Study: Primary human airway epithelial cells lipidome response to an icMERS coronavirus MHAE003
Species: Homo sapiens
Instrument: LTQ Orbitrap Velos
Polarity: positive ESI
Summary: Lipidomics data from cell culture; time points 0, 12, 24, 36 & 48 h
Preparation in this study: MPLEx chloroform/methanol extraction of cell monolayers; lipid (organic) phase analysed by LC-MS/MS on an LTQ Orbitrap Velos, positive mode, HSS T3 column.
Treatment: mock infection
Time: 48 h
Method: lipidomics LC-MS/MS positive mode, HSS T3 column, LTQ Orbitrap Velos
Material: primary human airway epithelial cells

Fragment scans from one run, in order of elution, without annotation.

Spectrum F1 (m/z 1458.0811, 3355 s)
strong (>30%): 734.660 925.786
medium (5-30%): 601.664 720.404 722.635 723.912 724.732 730.815 735.937 740.859 748.736 785.742 823.043 1098.822

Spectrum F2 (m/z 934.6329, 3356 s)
strong (>30%): 281.273 282.322 309.287 310.372
medium (5-30%): 359.236 577.653 623.631 646.670 661.688 734.922 735.680 874.952 902.874 916.825

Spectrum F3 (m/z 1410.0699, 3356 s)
strong (>30%): 307.824 692.745 718.885 734.682 735.802 736.870 858.604 859.756 901.504 1336.675 1378.419
medium (5-30%): 805.986 1126.818 1297.192

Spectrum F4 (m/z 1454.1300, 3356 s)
strong (>30%): 718.731 719.724 720.709 734.736 735.726
medium (5-30%): 732.742 733.765 736.748 748.729 749.740 917.776 918.804 1394.352
weak (<5%): 902.889

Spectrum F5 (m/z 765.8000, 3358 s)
strong (>30%): 384.467 624.592
medium (5-30%): 184.100 385.233 580.543 667.661 706.583 707.639 722.670
weak (<5%): 625.650 748.710

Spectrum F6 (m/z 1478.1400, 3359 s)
strong (>30%): 718.721 734.686 744.707 760.718
medium (5-30%): 732.699 735.685 742.686 743.708 748.719 758.772 774.725 917.833 943.754 1419.356

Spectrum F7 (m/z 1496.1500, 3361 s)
strong (>30%): 734.703 735.703 760.718 761.690
medium (5-30%): 736.683 748.733 749.809 762.679 774.695 775.715 944.776 1436.289
weak (<5%): 917.718 918.746

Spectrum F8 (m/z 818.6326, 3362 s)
strong (>30%): 633.745
medium (5-30%): 184.135 631.805 632.759 760.839

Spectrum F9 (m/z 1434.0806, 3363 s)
strong (>30%): 718.867 760.723
medium (5-30%): 716.738 718.127 732.578 734.729 761.891 816.569 906.922 1375.419
weak (<5%): 731.736 902.052

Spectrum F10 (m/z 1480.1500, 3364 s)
strong (>30%): 718.725 719.726 760.774 761.753
medium (5-30%): 720.725 732.731 734.749 735.743 744.761 745.743 762.778 774.758 775.785 944.798

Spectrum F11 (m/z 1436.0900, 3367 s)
strong (>30%): 718.716 761.679 762.799
medium (5-30%): 716.724 719.732 732.941 760.715 842.710 858.802 859.744 884.907 885.769 887.596 1172.899

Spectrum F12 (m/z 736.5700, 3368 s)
strong (>30%): 184.073
medium (5-30%): 185.077 186.077

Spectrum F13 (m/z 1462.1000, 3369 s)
strong (>30%): 761.770 884.779 885.698
medium (5-30%): 308.165 718.170 718.854 744.680 745.740 760.813 762.832 884.132 886.518
weak (<5%): 742.764 974.900

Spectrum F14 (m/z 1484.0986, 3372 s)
strong (>30%): 760.793 782.673 783.737 784.721
medium (5-30%): 719.663 720.622 721.788 724.514 735.905 762.039 763.777 764.652 872.612 1092.866

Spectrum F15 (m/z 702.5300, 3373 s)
strong (>30%): 311.257 312.260 313.263
medium (5-30%): 390.274 391.278 392.282

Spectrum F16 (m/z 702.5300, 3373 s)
strong (>30%): 390.401 391.366 392.348 684.688
medium (5-30%): 311.290 312.313 313.350
weak (<5%): 683.752

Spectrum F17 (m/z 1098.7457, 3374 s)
strong (>30%): 612.670 936.772
medium (5-30%): 594.684 774.685
weak (<5%): 613.440

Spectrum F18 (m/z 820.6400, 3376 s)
strong (>30%): 761.728 802.805
medium (5-30%): 184.099 227.187 633.591 635.089 635.771 637.695 762.770
weak (<5%): 413.350 679.780

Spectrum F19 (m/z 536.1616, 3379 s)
strong (>30%): 149.045 281.051 299.061 415.036
medium (5-30%): 167.055 221.084 223.063 239.095 340.321 341.017 344.976 359.028

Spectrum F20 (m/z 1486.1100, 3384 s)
strong (>30%): 761.856 762.769 786.803
medium (5-30%): 364.675 577.535 603.774 723.863 726.721 744.942 758.882 760.584 782.285 932.824 1427.524

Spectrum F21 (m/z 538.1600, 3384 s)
strong (>30%): 149.044 167.055 281.050 283.047 299.061 300.061 301.058 346.973
medium (5-30%): 151.041 282.051 282.278 310.310 344.975 417.034

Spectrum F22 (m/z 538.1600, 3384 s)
strong (>30%): 505.260 521.076
medium (5-30%): 280.995 283.203
weak (<5%): 282.005

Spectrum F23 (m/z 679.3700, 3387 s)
strong (>30%): 321.898 323.186 662.376
medium (5-30%): 305.317 537.646 623.538 660.694 661.617
weak (<5%): 183.783

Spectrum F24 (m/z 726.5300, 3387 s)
strong (>30%): 362.433 364.327 365.380 366.320 708.713
medium (5-30%): 361.357 363.390 390.370 391.356 585.668 601.603 707.696

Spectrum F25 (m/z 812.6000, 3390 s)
strong (>30%): 183.958
medium (5-30%): 184.869 185.922 207.985 605.619 627.700 725.557
weak (<5%): 753.641

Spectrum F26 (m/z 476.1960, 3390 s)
strong (>30%): 149.044 167.055 221.084 225.042 239.094 299.061
medium (5-30%): 281.050 285.008 295.102
weak (<5%): 227.020

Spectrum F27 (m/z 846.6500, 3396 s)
strong (>30%): 184.035 185.070 661.638 828.852
medium (5-30%): 186.083 564.341 605.714 659.596 760.811 761.806 775.756 786.741 787.741 788.789

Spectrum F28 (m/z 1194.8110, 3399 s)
strong (>30%): 676.393 729.410 730.452 731.495 732.482 785.354 786.456 841.395 842.481 897.716 898.602
medium (5-30%): 563.351 619.542 675.491

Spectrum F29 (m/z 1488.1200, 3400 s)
strong (>30%): 786.845 787.812 788.778 910.902 911.831
medium (5-30%): 308.182 309.351 337.288 578.707 718.658 761.101 770.789 885.827 912.958

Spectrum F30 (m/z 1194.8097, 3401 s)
strong (>30%): 619.398 675.526 729.406 731.531 785.292 840.838 841.520 897.559
medium (5-30%): 563.246 728.800 787.740 843.657 896.754 899.862

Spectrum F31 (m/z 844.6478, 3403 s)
strong (>30%): 184.042 659.718 786.800
medium (5-30%): 657.707 658.731

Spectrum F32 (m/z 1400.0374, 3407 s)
strong (>30%): 364.243 700.660
medium (5-30%): 337.324 559.415 682.648 699.777 922.911
weak (<5%): 760.929

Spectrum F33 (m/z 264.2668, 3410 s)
strong (>30%): 82.041 132.150 247.279
medium (5-30%): 81.081 121.105 133.148 135.166 138.866 163.104 207.233 219.262 222.222 245.266 246.245

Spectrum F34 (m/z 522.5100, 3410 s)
strong (>30%): 264.268 265.271 266.274
medium (5-30%): 252.268 253.271 254.275 282.278 283.282 284.285

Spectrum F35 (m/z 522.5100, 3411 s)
strong (>30%): 265.234 266.196 503.600 504.550
medium (5-30%): 282.210 283.284 492.577
weak (<5%): 183.856

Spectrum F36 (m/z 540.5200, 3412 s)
strong (>30%): 522.695
medium (5-30%): 523.531
weak (<5%): 521.630

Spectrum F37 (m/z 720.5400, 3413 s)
strong (>30%): 184.073 579.523
medium (5-30%): 185.076 186.077 578.522
weak (<5%): 577.517

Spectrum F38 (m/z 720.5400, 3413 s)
strong (>30%): 578.622 579.575
medium (5-30%): 184.026 577.618
weak (<5%): 580.284

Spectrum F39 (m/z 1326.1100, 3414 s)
strong (>30%): 786.761
medium (5-30%): 787.746 788.764
weak (<5%): 539.734 540.808

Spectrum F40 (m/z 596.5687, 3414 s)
strong (>30%): 123.080 340.320 364.392
medium (5-30%): 138.920 152.854 185.103 398.078

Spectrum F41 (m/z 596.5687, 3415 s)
strong (>30%): 272.288 340.416 538.742 578.639 579.654
medium (5-30%): 181.201 255.080 358.346 455.190 520.500 534.951 540.333 560.837 566.747

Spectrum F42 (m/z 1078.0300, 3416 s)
strong (>30%): 491.255 574.705 592.762 735.788 917.013 1060.098 1078.020
medium (5-30%): 502.467 600.990 615.701 754.712 795.866 1020.015 1031.957

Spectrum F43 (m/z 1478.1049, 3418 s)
strong (>30%): 184.073
medium (5-30%): 184.800 308.984 320.371 451.971 577.498 1150.267 1162.456 1260.493 1268.504 1297.167 1298.490 1368.793 1387.999

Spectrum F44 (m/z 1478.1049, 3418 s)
strong (>30%): 718.849 760.772
medium (5-30%): 692.621 726.705 732.772 734.767 751.662 752.733 760.039 774.805
weak (<5%): 711.904 716.785

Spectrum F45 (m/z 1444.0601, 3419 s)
strong (>30%): 577.580 718.616 726.649
medium (5-30%): 337.360 390.362 578.616 719.796 725.602 966.993
weak (<5%): 585.721

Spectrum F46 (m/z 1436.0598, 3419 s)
strong (>30%): 577.598 578.602 579.602 718.547 719.651 720.716

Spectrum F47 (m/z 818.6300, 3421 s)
strong (>30%): 633.663
medium (5-30%): 184.086 631.560 632.704 677.757 760.702 800.632

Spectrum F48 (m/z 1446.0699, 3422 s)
strong (>30%): 577.612 578.631 579.605 718.624 719.603 720.743 726.630 727.673 728.719
medium (5-30%): 390.370 391.404 586.636 967.971 968.993

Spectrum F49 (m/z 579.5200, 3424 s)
strong (>30%): 239.261 240.231 265.233 266.276
medium (5-30%): 135.036 137.065 149.099 151.143 247.279 248.233 267.309 321.278 322.306 504.591

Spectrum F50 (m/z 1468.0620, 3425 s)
strong (>30%): 577.577 718.544 750.600
medium (5-30%): 361.356 390.388 603.716 609.672 627.651 726.621 742.656 768.758 966.869
weak (<5%): 601.663 734.745

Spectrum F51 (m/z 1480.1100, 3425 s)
strong (>30%): 577.643 718.652 719.806 720.708 760.814 761.742
medium (5-30%): 627.829 693.747 728.844 748.820 752.602 762.755 768.681 943.698

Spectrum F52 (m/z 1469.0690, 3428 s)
strong (>30%): 603.623 726.583 744.585
medium (5-30%): 390.305 577.752 578.647 718.635 751.703 752.665 993.037
weak (<5%): 337.288 745.380 750.723

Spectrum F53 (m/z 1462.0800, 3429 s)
strong (>30%): 577.515 603.533
medium (5-30%): 265.251 417.110 437.664 578.488 699.939 1034.885 1191.581 1210.804 1233.530 1269.731 1327.949 1365.433

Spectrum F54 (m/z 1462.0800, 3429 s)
strong (>30%): 577.679 603.651 718.589 744.676

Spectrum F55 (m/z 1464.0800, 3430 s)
strong (>30%): 577.617 578.630 579.611 603.657 604.631 605.625 718.642 719.664 744.687 745.644 746.592
medium (5-30%): 720.624

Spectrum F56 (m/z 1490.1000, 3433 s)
strong (>30%): 603.592 604.613 605.715 744.574 745.661 746.716

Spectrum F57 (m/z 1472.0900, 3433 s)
strong (>30%): 603.614 604.595 605.612 727.624 744.587 745.652 746.636
medium (5-30%): 390.369 391.322 726.700 728.656 993.082 994.162 994.901

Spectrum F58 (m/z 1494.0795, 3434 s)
strong (>30%): 603.671 627.708 734.832 744.674 750.794 760.750 768.697
medium (5-30%): 361.331 390.322 726.711 732.929 733.741 761.735 993.035

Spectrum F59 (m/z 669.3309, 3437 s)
strong (>30%): 339.974 652.305
medium (5-30%): 277.309 650.810

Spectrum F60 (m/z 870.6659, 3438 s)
strong (>30%): 685.863 812.854
medium (5-30%): 184.087 293.232 625.930 684.889 810.964 811.875 814.233 852.937
weak (<5%): 294.326 605.766 615.808 686.592
